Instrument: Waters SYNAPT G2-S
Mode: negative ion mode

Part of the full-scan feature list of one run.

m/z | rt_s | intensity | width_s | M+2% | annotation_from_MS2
427.122 | 181 | 2.5e3 | 29 | - |
360.139 | 181 | 2.3e3 | 24 | - |
183.103 | 181 | 2.1e3 | 33 | - |
375.129 | 186 | 4.1e4 | 17 | - |
401.142 | 186 | 2.4e4 | 25 | - |
255.135 | 186 | 1.8e4 | 25 | - |
368.081 | 186 | 1.6e4 | 24 | - |
397.112 | 186 | 1.1e4 | 25 | - |
447.223 | 186 | 7.5e3 | 17 | - |
429.212 | 186 | 6.5e3 | 40 | - |
403.197 | 186 | 6.1e3 | 17 | - |
145.062 | 186 | 5.2e3 | 25 | - |
233.012 | 186 | 3.4e3 | 44 | - |
215.092 | 186 | 2.2e3 | 12 | - |
221.080 | 186 | 1.8e3 | 33 | - |
287.150 | 186 | 1.8e3 | 25 | - |
207.064 | 189 | 3.5e4 | 20 | - |
283.028 | 189 | 1.2e4 | 17 | - |
431.228 | 189 | 8.5e3 | 17 | - |
403.160 | 189 | 5.4e3 | 33 | - |
343.139 | 189 | 5.2e3 | 17 | - |
206.082 | 189 | 4.7e3 | 17 | - |
165.056 | 189 | 4.5e3 | 17 | - |
481.132 | 189 | 2.9e3 | 32 | - |
329.124 | 189 | 1.8e3 | 17 | - |
372.112 | 194 | 4.4e4 | 17 | - |
497.238 | 194 | 1.2e4 | 21 | - |
212.002 | 194 | 1.2e4 | 17 | - | C8H6NO4S-
478.172 | 194 | 7.6e3 | 28 | - |
239.090 | 194 | 6.8e3 | 20 | - |
267.135 | 194 | 6.2e3 | 20 | - |
357.119 | 194 | 5.8e3 | 17 | - |
259.028 | 194 | 5.0e3 | 25 | - |
349.150 | 194 | 3.5e3 | 28 | - |
181.087 | 194 | 3.3e3 | 28 | - |
303.054 | 194 | 2.9e3 | 45 | - |
445.171 | 194 | 2.4e3 | 25 | - |
381.118 | 194 | 1.7e3 | 17 | - |
491.155 | 194 | 1.6e3 | 20 | - |
397.150 | 194 | 1.5e3 | 17 | - |
